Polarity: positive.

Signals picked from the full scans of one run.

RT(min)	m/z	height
7.98	482.219	5.4e1
7.98	518.103	4.1e1
7.99	154.988	5.8e1
8.08	156.972	3.4e1
8.08	182.978	4.8e1
8.09	186.959	1.1e2
8.12	111.986	5.1e1
8.12	169.982	3.8e1
8.13	154.994	5.0e1
8.22	228.198	7.4e1
8.22	102.015	4.5e1
8.25	156.970	3.3e1
8.28	154.990	5.2e1
8.28	169.981	4.2e1
8.29	139.990	3.3e1
8.31	102.014	4.2e1
8.40	141.962	9.3e1
8.43	154.991	5.6e1
8.43	171.996	3.9e1
8.49	387.176	3.0e1
8.50	115.968	3.0e1
8.54	159.968	3.4e1
8.56	184.985	3.1e1
8.57	112.967	3.3e1
8.67	130.010	8.4e1
8.69	186.959	1.2e2
8.71	171.995	3.6e1
8.72	111.986	4.9e1
8.72	139.990	3.6e1
8.75	102.015	5.1e1
8.75	182.980	4.3e1
8.82	156.974	3.6e1
8.85	143.042	3.4e1
8.85	159.968	3.2e1
8.85	149.954	3.0e1
8.87	169.984	3.4e1
8.91	154.987	5.7e1
8.95	409.154	7.9e1
8.95	184.985	3.1e1
8.96	105.071	1.5e2
8.96	474.241	1.3e2
8.96	121.067	1.1e2
8.96	267.125	1.0e2
8.96	466.215	7.7e1
8.96	425.132	6.1e1
8.96	455.209	3.3e1
8.96	419.221	7.5e1
8.96	486.092	7.1e1
8.96	488.255	4.1e1
8.96	433.242	3.3e1
8.97	267.122	8.4e1
8.97	488.261	4.6e1
8.98	432.232	1.1e2
8.98	169.981	3.9e1
8.98	159.973	3.4e1
8.99	425.136	5.4e1
8.99	281.101	5.1e1
9.01	149.956	3.1e1
9.02	455.220	3.2e1
9.05	419.224	7.8e1
9.05	369.164	3.5e1
9.06	169.976	3.4e1
9.10	154.988	5.7e1
9.12	130.012	6.5e1
9.12	425.131	3.3e1
9.14	154.993	5.0e1
9.15	404.207	7.4e1
9.15	139.990	4.2e1
9.17	389.180	4.0e1
9.18	182.977	3.7e1
9.20	171.995	3.4e1
9.21	404.202	6.5e1
9.22	486.094	3.4e1
9.22	184.991	3.2e1
9.25	388.183	1.4e2
9.26	159.968	3.4e1
9.28	389.183	3.8e1
9.28	425.135	3.4e1
9.29	182.979	5.2e1
9.29	100.511	3.0e1
9.33	432.231	6.7e1
9.33	474.239	5.6e1
9.34	419.219	5.9e1
9.34	242.285	5.8e1
9.35	409.164	3.5e1
9.35	169.980	3.3e1
9.36	141.961	7.3e1
9.36	111.985	4.2e1
9.36	171.994	3.8e1
9.40	139.990	4.1e1
9.51	111.983	3.7e1
9.53	242.285	4.5e1
9.56	184.985	3.8e1
9.56	111.987	3.6e1
9.64	154.989	5.6e1
9.66	102.016	4.3e1
9.67	184.986	4.0e1
9.68	111.984	3.7e1
9.69	182.976	5.2e1
9.72	141.962	8.2e1
9.75	242.285	3.8e1
9.82	182.979	4.6e1
9.83	169.981	3.5e1
9.83	130.010	7.8e1
9.84	154.992	5.4e1
9.89	102.019	3.5e1
9.94	159.967	3.3e1
9.94	149.955	3.3e1
9.96	346.294	4.7e1
9.98	139.987	3.0e1
10.04	186.959	1.0e2
10.05	149.956	3.0e1
10.08	191.182	4.7e1
10.08	135.118	3.6e1
10.08	184.983	3.5e1
10.11	169.980	3.3e1
10.11	337.235	3.8e1
10.16	346.294	7.7e1
10.22	102.015	3.5e1
10.23	184.983	3.8e1
10.29	346.294	4.9e1
10.30	139.990	3.8e1
10.30	115.967	3.2e1
10.32	154.990	5.0e1
10.33	111.521	3.4e1
10.35	130.008	6.9e1
10.38	139.990	4.3e1
10.38	184.987	3.9e1
10.38	111.985	3.4e1
10.38	354.281	4.6e1
10.41	346.288	4.9e1
10.44	346.292	5.2e1
10.47	141.962	8.2e1
10.49	186.963	8.3e1
10.54	182.978	6.1e1
10.58	154.990	5.6e1
10.59	139.992	3.9e1
10.61	139.988	4.1e1
10.61	149.955	4.0e1
10.61	101.072	3.2e1
10.67	159.968	3.6e1
10.71	115.966	3.3e1
10.71	169.979	3.2e1
10.76	111.984	3.4e1
10.76	111.521	3.1e1
10.77	130.010	8.1e1
10.78	139.992	4.2e1
10.78	354.281	3.8e1
10.82	171.995	3.1e1
10.83	184.988	4.4e1
10.87	186.962	8.2e1
10.88	154.991	4.1e1
10.88	101.070	3.2e1
10.91	111.520	3.7e1
10.93	182.977	6.0e1
10.93	154.986	4.0e1
10.97	154.992	4.9e1
11.02	149.954	3.6e1
11.06	143.962	3.1e1
11.12	154.991	4.4e1
11.14	101.072	3.4e1
11.15	141.961	7.0e1
11.19	128.952	5.3e1
11.21	111.522	3.7e1
11.26	184.987	4.8e1
11.26	143.961	3.3e1
11.28	128.953	5.1e1
11.31	101.073	3.9e1
11.34	149.955	4.0e1
11.36	154.987	4.1e1
11.37	182.974	5.8e1
11.40	141.960	6.5e1
11.43	141.964	6.9e1
11.46	335.278	3.7e1
11.48	366.315	3.1e1
11.48	141.987	3.1e1
11.49	154.988	4.6e1
11.49	291.251	3.1e1
11.50	184.987	6.0e1
11.53	154.991	4.4e1
11.53	140.996	3.3e1
11.60	186.961	8.4e1
11.61	141.961	6.7e1
11.68	143.962	4.0e1
11.72	158.964	1.4e2
11.73	291.252	3.1e1
11.77	154.991	3.9e1
11.78	115.965	3.4e1
11.80	130.010	5.8e1
11.81	542.410	3.6e1
11.83	182.982	4.2e1
11.83	485.386	3.2e1
11.84	440.349	8.1e1
11.84	149.957	3.1e1
11.86	529.402	4.2e1
11.86	542.421	4.4e1
11.87	154.994	3.5e1
11.88	423.328	4.1e1
11.89	454.367	6.8e1
11.90	528.400	1.1e2
11.90	158.004	9.0e1
11.90	184.985	6.0e1
11.90	366.320	4.8e1
11.90	441.357	3.2e1
11.91	110.019	7.6e1
11.94	440.351	1.2e2
11.94	143.962	4.5e1
11.95	182.975	6.0e1
11.95	485.378	3.9e1
11.95	529.411	3.8e1
11.97	573.431	3.5e1
11.99	366.324	5.0e1
12.00	335.278	6.1e1
12.02	424.345	3.4e1
12.03	291.253	3.2e1
12.04	410.338	5.7e1
12.07	454.371	7.1e1
12.08	141.963	7.2e1
12.08	143.961	3.4e1
12.09	498.392	6.8e1
12.10	115.965	3.1e1
12.11	485.378	5.5e1
12.12	586.440	3.1e1
12.13	660.481	3.5e1
12.14	441.352	4.1e1
12.15	616.452	7.6e1
12.15	182.972	5.9e1
12.15	529.399	4.6e1
12.15	112.519	3.3e1
12.16	380.311	4.2e1
12.18	528.399	1.4e2
12.18	336.286	3.1e1
12.19	572.426	1.0e2
12.19	186.967	7.5e1
12.19	542.414	5.2e1
12.19	424.348	3.6e1
12.19	349.291	3.1e1
12.20	401.278	4.0e1
12.21	410.342	8.3e1
12.21	529.407	6.1e1
12.21	485.375	5.0e1
12.22	410.346	8.3e1
12.22	366.318	7.3e1
12.22	423.326	5.3e1
12.22	445.309	3.9e1
12.23	396.329	7.7e1
12.24	454.367	8.6e1
12.24	291.255	3.1e1
12.24	380.319	4.7e1
12.25	141.961	6.9e1
12.25	379.301	6.5e1
12.25	441.358	4.8e1
12.25	401.286	4.6e1
12.29	335.278	6.8e1
12.30	512.408	3.3e1
12.31	529.406	3.3e1
12.33	113.017	3.2e1
12.34	484.373	8.2e1
12.35	143.964	4.1e1
12.35	154.990	3.6e1
12.36	556.423	3.4e1
12.37	128.953	3.5e1
12.38	484.380	7.3e1
12.38	165.986	3.4e1
12.38	149.956	3.3e1
12.41	410.345	5.5e1
12.41	379.304	3.4e1
12.41	158.005	7.8e1
12.41	600.457	3.9e1
12.42	556.433	4.5e1
12.43	279.160	3.8e1
12.44	498.395	4.5e1
12.47	112.520	3.6e1
12.51	468.383	3.4e1
12.54	149.955	4.1e1
12.56	556.433	5.2e1
12.56	143.963	4.8e1
12.56	115.968	3.9e1
12.57	440.357	6.1e1
12.57	140.997	3.9e1
12.60	424.348	3.3e1
12.62	279.158	4.5e1
12.64	572.432	3.8e1
12.66	528.398	6.0e1
12.66	454.362	4.8e1
12.67	158.966	7.7e1
12.68	149.025	1.4e2
12.68	528.405	5.3e1
12.69	556.439	4.6e1
12.69	279.162	4.2e1
12.71	205.090	3.8e1
12.71	498.392	3.6e1
12.72	440.352	6.0e1
12.72	154.979	4.9e1
12.74	141.960	5.1e1
12.74	141.988	3.8e1
12.76	512.408	5.7e1
12.76	205.085	3.9e1
12.77	498.392	3.6e1
12.77	140.999	3.4e1
12.77	279.156	3.2e1
12.78	468.378	5.7e1
12.78	115.967	3.6e1
12.81	454.367	3.6e1
12.83	165.988	3.1e1
12.84	484.373	5.9e1
12.84	556.424	4.7e1
12.84	335.276	3.7e1
12.86	182.968	7.2e1
12.86	600.441	3.5e1
12.86	380.323	3.2e1
12.87	468.385	5.3e1
12.89	154.972	3.9e1
12.89	572.436	3.4e1
12.89	141.987	3.3e1
12.90	454.366	4.7e1
12.90	113.966	4.5e1
12.90	512.399	5.0e1
12.90	140.995	3.5e1
12.92	528.405	5.7e1
12.93	512.405	5.2e1
12.98	440.357	5.6e1
12.98	454.365	4.4e1
12.98	335.275	3.2e1
13.00	410.349	5.4e1
13.00	366.323	3.5e1
13.01	143.963	5.6e1
13.01	468.380	5.2e1
13.01	186.981	4.7e1
13.01	154.968	3.4e1
13.03	600.461	3.5e1
13.05	440.350	4.5e1
13.06	484.379	6.3e1
13.06	556.431	4.1e1
13.07	366.314	3.5e1
13.08	614.464	4.1e1
13.09	141.985	5.2e1
13.09	572.438	4.1e1
13.12	512.389	5.0e1
13.13	396.340	4.3e1
13.14	424.362	4.8e1
13.15	140.995	4.2e1
13.16	440.357	5.0e1
13.17	484.372	5.6e1
13.17	154.969	3.7e1
13.17	110.020	5.4e1
13.17	165.988	4.1e1
13.17	379.301	3.3e1
13.22	570.443	5.4e1
13.23	396.340	4.8e1
13.23	526.418	4.3e1
13.24	614.478	3.9e1
13.25	366.315	3.5e1
13.26	512.395	4.0e1
13.28	556.430	3.8e1
13.28	528.401	4.8e1
13.29	223.990	6.9e1
13.29	440.350	5.3e1
13.29	454.369	3.7e1
13.30	335.279	4.0e1
13.31	572.443	3.7e1
13.31	658.498	3.2e1
13.32	526.414	4.6e1
13.33	512.404	4.1e1
13.34	440.357	5.3e1
13.34	396.342	5.0e1
13.34	702.522	3.7e1
13.34	102.508	3.3e1
13.36	424.364	4.8e1
13.37	182.966	9.3e1
13.37	223.990	7.3e1
13.37	186.979	6.8e1
13.37	438.370	4.3e1
13.38	137.966	3.1e1
13.38	434.372	3.0e1
13.39	468.377	4.4e1
13.39	423.351	3.6e1
13.39	366.315	3.6e1
13.41	141.987	5.0e1
13.41	165.987	3.5e1
13.42	154.968	3.9e1
13.42	149.024	3.0e1
13.43	366.324	4.0e1
13.43	408.351	3.2e1
13.44	436.379	3.2e1
13.45	526.420	5.6e1
13.45	141.960	4.4e1
13.45	454.371	4.4e1
13.45	834.590	3.6e1
13.45	396.337	5.0e1
13.46	223.987	5.6e1
13.46	340.352	3.2e1
13.47	468.377	4.6e1
13.47	528.396	4.5e1
13.48	556.441	3.5e1
13.49	149.958	3.7e1
13.49	335.280	3.2e1
13.50	438.376	4.3e1
13.51	702.527	5.2e1
13.51	154.972	4.9e1
